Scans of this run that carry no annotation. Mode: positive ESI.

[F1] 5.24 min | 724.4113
724.4117[100]
722.3992[2]
706.3959[1]
601.3272[7]
600.3269[28]
599.3240[57]
595.3721[1]
581.3173[1]
476.2455[2]
475.2404[10]
474.2371[40]
473.2312[1]
470.2785[1]
432.2247[1]
421.2364[1]
420.2390[4]
411.2664[1]
345.1877[1]
327.1771[1]
309.1534[2]
307.1383[3]
303.1786[2]
295.1487[4]
285.1645[1]
180.1067[5]
166.0879[1]
134.0998[1]
120.0868[1]

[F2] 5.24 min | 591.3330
591.3340[80]
589.3262[13]
470.2787[11]
469.2930[7]
468.2470[8]
467.2492[43]
466.2454[99]
464.2307[7]
423.2679[10]
422.2517[11]
421.2420[13]
345.1852[8]
344.1773[21]
343.1744[53]
316.1301[8]
299.1751[24]
298.1754[100]
297.2171[6]
297.1687[37]
283.1541[7]
273.1623[7]
272.1598[32]
271.1505[10]
253.1788[7]
225.1411[7]
180.1069[34]
168.1055[9]
126.0949[12]

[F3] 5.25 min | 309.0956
309.0934[4]
292.2333[3]
291.0809[5]
281.0987[15]
265.0960[4]
264.0914[27]
263.0880[100]
246.0853[3]
245.0821[3]
235.0911[16]
234.0796[9]
233.0744[2]
232.0661[3]
221.0791[6]
218.0793[3]
217.0816[11]
211.1314[2]
208.0784[3]
207.0949[12]
206.0896[22]
205.0820[7]
193.0810[3]
192.0724[5]
182.1221[3]
180.0843[10]
145.0726[3]
134.1055[3]
110.0645[4]

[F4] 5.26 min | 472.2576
472.2552[1]
348.1730[3]
347.1696[17]
345.1891[1]
304.1796[4]
303.1780[19]
182.1110[1]
181.1097[12]
180.1069[100]
168.0695[7]
166.0894[2]
138.0955[2]
124.0790[4]

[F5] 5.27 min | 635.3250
635.3243[30]
513.2466[1]
512.2424[8]
511.2398[30]
510.2375[100]
492.2245[3]
469.2712[2]
451.2214[1]
450.2175[3]
359.1352[2]
345.1491[2]
344.1820[9]
344.1395[6]
343.1378[31]
331.1368[1]
180.1058[3]
168.1074[1]

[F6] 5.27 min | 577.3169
577.3245[8]
575.3160[6]
454.2327[10]
453.2321[28]
452.2304[100]
436.2352[10]
314.1659[13]
313.1609[38]
312.1530[44]
311.1461[92]
301.1111[11]
289.1548[5]
288.1508[9]
287.1466[34]
272.1484[5]
261.1270[7]
180.1067[30]
168.1080[6]
166.0892[10]
164.0747[38]
149.0826[7]
148.0800[25]
141.0761[5]
140.0733[31]
137.0667[5]
136.0778[8]
130.0689[9]
108.0845[7]

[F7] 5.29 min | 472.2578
470.2786[2]
348.1721[3]
347.1694[14]
346.1941[1]
345.1866[3]
304.1813[3]
303.1784[15]
293.1931[2]
181.1097[12]
180.1069[100]
168.1060[8]
168.0697[6]
166.0916[2]
150.0953[1]
139.0414[2]
138.0959[2]
124.0790[6]
108.0833[1]
108.0480[1]

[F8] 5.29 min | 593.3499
593.3513[55]
591.3346[4]
471.2797[3]
470.2756[12]
469.2678[23]
468.2625[32]
467.2495[1]
466.2467[3]
346.1905[5]
345.1872[31]
344.1825[100]
343.1749[60]
325.1628[1]
301.1617[2]
299.1825[1]
285.1660[2]
271.1521[2]
180.1055[2]
166.0903[1]

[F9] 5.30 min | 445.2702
431.3463[8]
430.3427[100]
428.3291[5]
387.3080[3]
368.2882[6]
322.1392[3]
321.1878[4]
307.1745[3]
304.1235[4]
301.1653[4]
273.2263[5]
271.2092[3]
255.2169[4]
255.1376[3]
247.1190[3]
215.1898[4]
211.1188[3]
188.1104[3]
180.1043[10]
168.1061[4]
161.1361[7]
160.1003[8]
147.1217[3]
145.1037[4]
142.0935[4]
132.0772[4]
128.0724[10]
126.0941[4]

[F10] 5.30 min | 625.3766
625.3745[3]
622.0414[2]
595.3544[6]
594.3529[29]
593.3503[65]
591.3325[2]
500.2857[3]
499.2804[2]
470.2671[6]
469.2658[36]
468.2625[100]
467.2513[4]
466.2462[9]
450.2507[2]
408.2368[1]
373.1853[2]
346.1889[1]
345.1855[10]
344.1817[45]
343.1743[21]
330.1626[2]
329.1580[7]
303.1752[2]
302.1653[3]
301.1626[15]
289.1623[3]
180.1062[5]
126.0949[1]

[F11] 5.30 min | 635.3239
635.3255[34]
512.2488[14]
511.2398[37]
510.2367[100]
509.2376[10]
508.2139[5]
508.1854[7]
492.2187[6]
469.2678[7]
465.2398[7]
359.1333[5]
345.1830[13]
345.1493[6]
344.1812[42]
344.1408[7]
343.1749[15]
343.1363[33]
332.1241[6]
331.1631[8]
305.1822[5]
303.1764[5]
299.1420[6]
287.1348[5]
181.1086[5]
180.1045[20]
168.1035[8]
166.0918[6]
150.0956[5]

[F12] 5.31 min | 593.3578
593.3550[39]
591.3365[1]
472.2856[2]
471.2837[36]
470.9922[2]
470.2832[100]
469.2713[33]
468.2650[31]
396.2408[1]
347.1942[1]
346.1939[18]
345.8005[1]
345.1923[82]
344.7921[2]
344.1866[91]
343.1777[77]
327.1801[2]
325.1642[3]
303.1797[3]
301.1619[1]
299.1833[1]
286.1701[1]
285.1683[5]
271.1515[4]
180.1070[5]
178.0913[1]
166.0914[8]
126.0952[5]

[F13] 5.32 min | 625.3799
625.3749[2]
610.4135[2]
595.3582[6]
594.3553[28]
593.3528[64]
500.2891[2]
499.2830[2]
470.2713[7]
469.2683[33]
468.2645[100]
467.2539[3]
466.2479[7]
450.2505[2]
408.2407[2]
373.1880[4]
346.1907[2]
345.1869[10]
344.1835[44]
343.1756[20]
330.1616[2]
329.1599[7]
303.1775[2]
302.1669[3]
301.1634[14]
289.1620[4]
271.1529[1]
180.1069[9]
126.0947[1]

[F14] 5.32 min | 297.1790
286.1713[23]
285.1683[100]
283.1543[16]
272.1591[18]
271.1509[35]
270.1427[24]
269.1367[20]
227.1583[9]
226.1506[16]
225.1444[32]
213.1432[20]
212.1358[32]
211.1283[53]
198.1211[12]
180.1070[27]
178.0894[25]
166.0912[59]
164.0754[21]
160.0813[9]
152.0761[18]
136.0792[19]
134.1016[10]
126.0950[25]
125.0872[9]
124.0795[23]
122.0980[8]
120.0847[10]
110.0651[10]

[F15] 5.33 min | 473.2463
471.2889[5]
470.2773[6]
358.1518[5]
348.1700[11]
347.1701[16]
346.1956[5]
345.1911[11]
305.1917[4]
304.1830[7]
303.1797[15]
293.1943[12]
275.1852[10]
267.0889[4]
181.1111[10]
181.0531[9]
180.1070[100]
169.1096[5]
168.1070[67]
168.0694[7]
166.0930[7]
163.1017[5]
150.0948[12]
139.0428[17]
133.1076[5]
126.0947[7]
124.0816[5]
108.0845[11]
96.0868[4]

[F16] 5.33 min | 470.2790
470.2776[12]
468.2399[4]
389.1730[5]
348.1805[4]
347.1698[13]
346.1975[5]
345.1903[40]
343.1745[4]
343.1356[6]
303.1779[11]
293.1951[10]
286.1699[5]
285.1679[5]
280.1265[4]
275.1789[10]
182.1170[4]
181.1091[16]
180.1069[100]
168.1061[41]
168.0703[8]
166.0909[9]
150.0965[5]
150.0578[4]
139.0446[8]
137.0826[4]
126.0942[7]
124.0810[9]
108.0836[6]

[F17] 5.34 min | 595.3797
595.3748[79]
593.3539[11]
472.2871[16]
471.2872[89]
470.9995[7]
470.6847[1]
470.2872[100]
469.2723[7]
468.2647[6]
452.2681[1]
347.1983[6]
346.1970[45]
345.8071[4]
345.1956[81]
344.1850[53]
343.1768[19]
327.1808[4]
304.1836[2]
303.1804[9]
285.1692[5]
272.1598[1]
271.1528[1]
180.1074[12]
178.0914[3]
167.0944[2]
166.0920[23]
152.0752[2]
126.0954[12]

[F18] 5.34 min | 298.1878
286.1731[21]
285.1691[100]
283.1525[10]
273.1657[9]
272.1606[28]
271.1519[30]
270.1460[17]
269.1391[9]
227.1599[11]
226.1514[22]
225.1462[32]
214.1486[8]
213.1449[36]
212.1373[37]
211.1299[34]
199.1302[8]
198.1218[19]
197.1139[8]
180.1081[34]
178.0911[27]
166.0915[78]
160.0814[17]
152.0756[31]
148.0806[11]
134.1008[9]
126.0957[39]
124.0802[14]
108.0837[11]

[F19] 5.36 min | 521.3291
521.3259[31]
500.2991[13]
468.3314[9]
397.2440[35]
396.2405[35]
375.2116[14]
365.1071[9]
323.1030[9]
313.1598[10]
305.1349[10]
279.1524[9]
273.1633[33]
272.1606[100]
271.1524[57]
257.1283[9]
243.1235[11]
226.1003[9]
226.0757[9]
216.0841[11]
213.1684[9]
206.0931[9]
182.1074[10]
181.1102[15]
180.1068[39]
137.0693[10]
135.0898[10]
129.1052[9]
121.1077[9]

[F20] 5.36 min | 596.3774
596.3740[71]
594.3546[1]
473.2890[2]
472.2863[19]
471.2861[91]
470.9987[8]
470.6831[1]
470.2858[100]
469.2690[1]
347.1971[7]
346.1963[50]
345.8059[5]
345.1951[83]
344.1832[14]
343.1753[3]
327.1807[4]
304.1823[2]
303.1793[9]
285.1683[5]
272.1586[1]
181.1099[1]
180.1071[13]
178.0908[4]
167.0941[3]
166.0915[25]
152.0748[2]
126.0952[14]
124.0795[1]

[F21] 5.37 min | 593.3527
593.3521[4]
472.2868[5]
471.2853[80]
470.9975[7]
470.6829[1]
470.2857[100]
469.2704[2]
468.2644[2]
452.2684[1]
347.1972[2]
346.1955[36]
345.8038[4]
345.1949[79]
344.1835[16]
343.1757[6]
327.1795[3]
304.1813[1]
303.1797[7]
285.1682[3]
272.1589[1]
180.1072[9]
178.0912[2]
167.0938[1]
166.0913[19]
152.0748[1]
126.0953[9]

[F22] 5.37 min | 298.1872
286.1712[21]
285.1688[91]
273.1643[11]
272.1592[33]
271.1514[20]
270.1426[17]
269.1381[12]
241.1759[11]
227.1599[19]
226.1512[23]
225.1449[45]
213.1441[43]
212.1359[36]
211.1284[38]
199.1294[12]
198.1203[18]
180.1069[36]
178.0910[26]
167.0947[17]
166.0916[100]
160.0800[12]
152.0753[43]
148.0785[9]
134.1004[14]
126.0956[37]
124.0792[21]
122.0994[9]
120.0832[12]

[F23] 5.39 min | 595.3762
595.3710[78]
593.3500[3]
473.2866[1]
472.2848[14]
471.2840[84]
470.9947[5]
470.2836[100]
469.2682[2]
468.2618[2]
452.2650[1]
347.1962[6]
346.1950[40]
345.8034[3]
345.1933[79]
344.1828[16]
343.1742[5]
327.1793[4]
304.1803[1]
303.1788[7]
300.1904[2]
299.1830[1]
285.1678[3]
180.1067[10]
178.0904[2]
167.0936[2]
166.0909[18]
152.0749[1]
126.0950[9]

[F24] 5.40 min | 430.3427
430.3420[100]
327.2311[5]
289.1595[6]
285.1419[6]
283.2517[5]
273.2285[7]
262.1523[7]
259.1466[5]
255.2147[10]
228.1090[7]
206.1175[5]
199.1556[5]
199.1205[6]
198.1414[9]
195.1449[5]
180.1060[14]
177.1708[6]
173.1324[6]
168.1066[11]
156.1030[6]
150.0555[7]
135.0855[6]
129.0727[7]
128.0737[27]
126.0944[5]
118.0906[13]
101.0639[6]
100.0799[6]

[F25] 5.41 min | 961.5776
482.2964[33]
481.2927[100]
463.2805[19]
447.2849[14]
446.2737[18]
445.2696[73]
429.2749[15]
427.2599[29]
411.2628[17]
409.2475[15]
405.2385[23]
403.2575[30]
388.2316[12]
387.2273[49]
385.2478[27]
376.2660[26]
375.2634[91]
370.2198[12]
369.2164[45]
367.2380[16]
357.2520[27]
351.2059[18]
345.2140[16]
339.2413[15]
327.2041[20]
316.2433[16]
315.2413[49]
233.1584[11]

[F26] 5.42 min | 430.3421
430.3414[100]
428.3174[12]
414.2736[11]
394.2917[11]
330.1952[12]
313.2232[10]
304.1275[13]
293.1121[10]
285.0882[11]
274.1023[12]
273.2252[16]
229.0642[11]
228.1362[11]
202.0925[11]
182.1212[12]
180.1076[51]
171.0843[11]
167.0751[14]
159.0988[18]
155.1056[12]
147.1204[11]
133.0670[10]
131.0599[11]
128.0737[22]
126.0903[10]
118.0894[11]
101.0602[10]
100.0783[19]

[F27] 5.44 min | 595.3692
595.3655[69]
593.3463[3]
472.2819[8]
471.2806[57]
470.9884[2]
470.2795[100]
469.2653[2]
468.2601[2]
347.1938[3]
346.1927[25]
345.7988[1]
345.1907[77]
344.1806[12]
343.1724[4]
327.1771[2]
303.1768[4]
300.1894[3]
299.1827[2]
285.1660[2]
180.1058[6]
178.0892[1]
167.0932[1]
166.0898[11]
126.0942[6]

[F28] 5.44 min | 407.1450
405.2476[6]
364.1009[6]
348.1973[6]
319.0638[5]
318.1033[6]
318.0583[32]
289.0294[12]
288.0297[24]
287.0370[14]
286.0322[100]
284.1175[6]
283.1155[16]
280.1398[6]
262.1375[6]
260.0338[12]
258.0348[21]
222.1214[5]
215.0770[6]
183.0805[5]
180.1052[13]
166.0922[6]
162.0928[5]
161.1311[5]
159.1196[5]
145.0998[5]
138.0940[5]
136.1165[6]
105.0740[5]

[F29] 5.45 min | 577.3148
577.3139[16]
456.2956[13]
454.2386[11]
453.2331[18]
452.2270[49]
331.2034[10]
314.1647[21]
313.1603[100]
312.1501[17]
311.1453[64]
299.1404[6]
294.1466[6]
288.1475[6]
287.1447[26]
271.1495[9]
260.1341[8]
248.1286[6]
226.0939[6]
180.1060[40]
169.0609[6]
168.1046[7]
166.0898[20]
164.0735[21]
148.0780[23]
140.0725[30]
137.0647[6]
120.0819[6]
108.0846[7]

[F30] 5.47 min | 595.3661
595.3638[62]
593.3468[6]
472.2809[6]
471.2790[39]
470.9859[1]
470.2776[100]
469.2645[2]
468.2577[3]
425.2760[2]
347.1938[2]
346.1919[18]
345.1896[63]
344.1801[12]
343.1719[4]
327.1770[2]
303.1763[3]
301.1920[2]
300.1887[8]
299.1808[4]
285.1655[1]
180.1054[4]
178.0901[1]
166.0896[7]
126.0940[3]

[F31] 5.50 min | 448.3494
448.3513[13]
432.3460[5]
431.3423[30]
430.4039[3]
430.3393[100]
429.3251[21]
428.3238[32]
404.3011[3]
383.3015[4]
325.1565[7]
324.1514[12]
274.2288[5]
273.2269[20]
260.1909[4]
255.2158[8]
180.1030[6]
168.1024[4]
165.0917[3]
161.1347[13]
160.0994[12]
156.1046[3]
156.0800[4]
146.0597[3]
142.0884[4]
140.1098[4]
128.0723[14]
110.0735[6]
100.0794[5]

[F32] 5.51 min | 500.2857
423.2190[21]
407.2323[18]
375.2028[22]
375.1691[18]
368.1923[18]
361.1402[20]
359.1696[34]
333.1821[20]
329.1021[20]
305.1948[21]
303.1754[27]
275.1734[18]
273.1224[19]
261.1551[21]
245.1641[44]
211.1104[18]
210.1246[31]
208.0996[20]
206.1212[26]
206.0843[22]
194.0858[17]
192.1075[19]
189.0552[17]
180.1056[100]
168.1059[57]
166.0910[32]
150.0962[28]
149.0540[17]

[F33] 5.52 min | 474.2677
474.2687[3]
454.3414[3]
347.1686[7]
346.1854[2]
315.1403[3]
304.1817[3]
303.1715[3]
294.1957[2]
293.1913[6]
227.1401[3]
209.0862[3]
205.0978[2]
193.1349[3]
182.1046[3]
182.0840[3]
181.1070[12]
181.0522[7]
180.1046[100]
169.1075[2]
168.1030[18]
168.0670[5]
166.0880[5]
163.0403[3]
162.0935[2]
138.0931[4]
126.0930[5]
124.0774[4]
108.0828[4]

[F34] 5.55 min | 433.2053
431.3437[30]
430.3263[67]
416.2514[65]
338.1565[31]
316.1626[39]
311.1430[51]
310.1560[29]
309.1741[31]
272.1223[34]
266.1059[29]
257.1667[29]
254.1025[29]
231.1153[33]
204.1086[29]
180.1040[100]
168.1050[38]
166.0886[34]
146.0908[29]
146.0613[36]
143.0879[31]
139.0411[32]
138.0919[39]
136.0765[45]
130.0675[37]
125.0972[30]
121.1048[56]
120.0816[29]
119.0521[31]

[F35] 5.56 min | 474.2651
355.1411[3]
348.1487[3]
347.1698[7]
329.1376[3]
303.1771[7]
297.1217[3]
293.1900[4]
287.1473[2]
259.1264[3]
246.1147[3]
223.1196[3]
197.1286[3]
192.1089[2]
182.0960[3]
181.1064[16]
181.0492[3]
180.1049[100]
169.1050[5]
168.1049[22]
168.0682[4]
164.0761[4]
163.0587[3]
150.0913[3]
138.0924[3]
134.1004[3]
126.0921[7]
120.0840[3]
108.0801[3]

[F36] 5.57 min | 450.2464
450.2452[7]
431.3401[7]
430.3375[17]
327.1435[4]
326.1624[23]
325.1601[100]
324.1529[1]
311.1385[1]
310.1354[7]
307.1493[1]
294.1369[1]
293.1326[1]
273.2259[1]
266.1434[1]
265.1356[2]
255.2130[1]
252.1271[1]
251.1201[4]
250.1130[4]
180.1026[1]
164.0724[1]
160.0767[2]
146.0620[1]
128.0731[4]
126.0932[2]

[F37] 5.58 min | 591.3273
591.3276[11]
471.2751[1]
470.2731[58]
469.2626[5]
468.2556[6]
467.2466[4]
466.2412[4]
424.2607[2]
423.2572[6]
422.2495[4]
346.1902[1]
345.1860[38]
344.1781[30]
343.1705[15]
303.1737[1]
301.1867[4]
300.1835[23]
299.1803[100]
285.1639[2]
180.1036[3]
166.0883[4]
126.0930[1]

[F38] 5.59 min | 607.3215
605.3011[6]
605.2499[8]
589.3107[8]
482.2359[14]
468.2595[8]
465.2198[6]
464.2254[11]
420.2357[11]
405.2216[6]
359.1783[8]
358.1766[12]
356.1164[13]
343.1750[6]
317.1538[11]
315.1366[18]
304.1779[9]
303.1735[26]
303.0779[6]
301.1572[30]
295.1501[10]
293.1895[11]
287.1453[6]
257.1677[9]
257.1314[7]
181.1056[6]
180.1045[100]
168.1041[18]
166.0897[7]

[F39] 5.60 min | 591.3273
591.3271[5]
471.2751[2]
470.2737[100]
469.2639[5]
468.2560[5]
468.1723[1]
467.2477[2]
466.2394[2]
423.2569[3]
422.2492[2]
346.1856[2]
345.1866[67]
344.1781[34]
343.1703[15]
327.1754[2]
303.1748[3]
301.1888[2]
300.1841[11]
299.1801[47]
285.1625[2]
180.1043[4]
166.0883[5]
126.0930[2]

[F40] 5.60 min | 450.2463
450.2452[8]
431.3395[4]
430.3379[10]
406.3124[3]
328.1466[2]
327.1441[6]
326.1628[24]
325.1599[100]
311.1396[4]
310.1361[10]
309.1312[2]
293.1313[2]
273.2230[2]
265.1368[4]
252.1241[1]
251.1210[5]
250.1121[5]
180.1049[3]
179.0941[1]
164.0717[2]
160.0766[2]
156.0806[3]
147.0658[1]
146.0615[2]
136.0767[1]
128.0731[3]
126.0938[3]
110.0731[4]

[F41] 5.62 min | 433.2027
345.1873[15]
345.1516[21]
340.1635[13]
297.1798[13]
290.1044[19]
288.1703[13]
284.1539[17]
272.0909[16]
265.1176[14]
249.0726[35]
248.1149[16]
244.1377[24]
244.0998[14]
230.1188[16]
228.1049[21]
227.1450[14]
222.1588[13]
216.1033[14]
206.1145[14]
194.1156[13]
187.0781[26]
181.1064[30]
180.1048[100]
166.0895[14]
150.0914[24]
139.0417[13]
123.0840[13]
95.0869[14]

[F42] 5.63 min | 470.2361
470.2389[1]
347.1577[4]
346.1523[22]
345.1504[100]
327.1392[3]
318.1587[1]
317.1552[4]
309.1262[1]
303.1770[1]
286.1337[1]
266.1189[2]
181.1055[2]
180.1044[13]
168.1039[3]
166.0524[3]
162.0934[1]
138.0560[2]
137.0677[1]

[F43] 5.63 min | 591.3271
591.3253[4]
471.2752[2]
470.2727[100]
469.2621[3]
468.2551[3]
468.1726[1]
466.2385[1]
423.2555[2]
422.2512[2]
346.1890[1]
345.1862[69]
344.1783[16]
343.1697[7]
327.1752[1]
303.1741[2]
300.1839[3]
299.1791[11]
285.1635[2]
256.1917[3]
255.1889[19]
180.1037[4]
178.0895[1]
166.0880[5]
126.0933[3]

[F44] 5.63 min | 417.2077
417.2077[8]
357.1766[3]
295.1467[42]
294.1361[6]
293.1251[19]
292.1222[100]
274.1111[8]
264.1297[6]
250.1104[5]
246.1153[5]
236.1288[6]
233.1023[8]
232.1004[41]
221.1084[5]
220.1012[5]
219.0889[6]
218.0836[9]
204.1054[6]
194.1159[3]
190.0887[4]
186.0979[3]
181.1078[4]
180.1031[21]
176.1104[5]
168.1054[3]
160.0755[5]
134.0974[5]
126.0938[7]

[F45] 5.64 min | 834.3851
834.3969[1]
802.4264[1]
556.1756[1]
532.2120[3]
531.2029[7]
530.2036[14]
428.1488[1]
417.2021[1]
345.1523[2]
306.1969[2]
305.1910[15]
303.1716[2]
298.1640[1]
293.1907[2]
213.1161[2]
182.1107[2]
181.1081[13]
180.1041[100]
173.0826[2]
168.1077[2]
166.0859[1]
155.0741[4]
143.0735[2]
141.0583[2]
138.0967[2]
126.0928[3]
120.0818[1]
116.0721[1]

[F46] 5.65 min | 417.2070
417.2072[7]
405.1117[9]
387.1001[7]
343.1620[8]
295.1481[78]
294.1387[29]
293.1252[24]
292.1210[100]
274.1085[14]
246.1166[13]
238.0173[9]
235.1182[10]
233.1019[8]
232.0996[52]
221.1070[11]
220.0979[9]
218.0844[11]
204.1017[8]
181.1087[14]
180.1033[74]
176.1093[9]
168.1033[11]
166.0885[11]
162.0949[11]
160.0773[10]
138.0912[7]
126.0940[7]
108.0829[12]

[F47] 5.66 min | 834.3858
532.2021[2]
531.2047[4]
530.2014[18]
405.1144[1]
306.1933[1]
305.1905[14]
303.1704[2]
293.1866[1]
182.1076[1]
181.1065[13]
180.1042[100]
168.1053[1]
155.0716[2]
138.0930[1]
126.0953[1]
120.0810[2]

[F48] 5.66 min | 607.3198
607.3126[3]
605.3038[4]
485.2523[2]
484.2524[5]
482.2322[5]
420.2365[2]
418.2166[4]
347.1667[9]
345.1489[3]
319.1579[2]
318.1562[12]
317.1536[61]
316.1407[6]
315.1372[19]
304.1773[9]
303.1739[51]
301.1561[6]
299.1439[3]
295.1440[4]
293.1910[2]
287.1425[2]
257.1301[3]
182.0844[3]
181.1076[10]
180.1044[100]
164.0735[3]
138.0896[3]
124.0766[6]

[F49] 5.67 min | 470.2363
468.2601[8]
468.2133[7]
348.1389[8]
347.1662[11]
346.1529[19]
345.1478[100]
339.1404[6]
328.1251[8]
315.1031[7]
309.1329[6]
303.1733[11]
302.1541[6]
295.1440[9]
287.1378[7]
271.1455[7]
259.1067[6]
252.1176[6]
206.1589[7]
200.1006[6]
182.1187[6]
181.1077[11]
180.1040[99]
173.0605[8]
168.1037[19]
163.0412[8]
130.0683[8]
126.0932[9]
120.0798[6]

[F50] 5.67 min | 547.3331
547.3388[47]
545.2965[12]
513.2537[12]
423.2493[22]
422.2456[61]
421.2443[33]
406.2195[13]
402.1715[14]
375.1957[15]
326.0930[12]
303.1718[13]
299.1758[16]
298.1704[50]
297.1608[25]
272.1549[36]
271.1485[12]
254.1453[13]
239.1202[16]
194.1185[16]
194.0842[12]
188.0712[12]
181.1083[12]
180.1036[100]
168.1035[44]
166.0865[13]
136.0757[14]
126.0940[20]
107.0515[13]

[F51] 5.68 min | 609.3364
607.3232[2]
593.3323[2]
484.2486[4]
482.2332[4]
468.2526[2]
347.1607[4]
345.1849[3]
345.1500[2]
319.1671[2]
318.1558[5]
317.1537[34]
315.1395[9]
305.1844[2]
304.1767[8]
303.1736[47]
302.1619[2]
301.1568[5]
300.1857[5]
299.1770[6]
287.1416[3]
182.1107[2]
182.0850[2]
181.1074[12]
180.1042[100]
168.1053[3]
164.0713[2]
124.0760[8]
120.0814[2]

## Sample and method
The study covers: Homo sapiens, Rattus norvegicus
Mass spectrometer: maXis
Preparation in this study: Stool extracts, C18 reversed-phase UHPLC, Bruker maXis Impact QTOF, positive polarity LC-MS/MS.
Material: stool
Method: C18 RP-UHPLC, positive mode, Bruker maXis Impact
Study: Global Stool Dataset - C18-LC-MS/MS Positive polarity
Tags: Stool
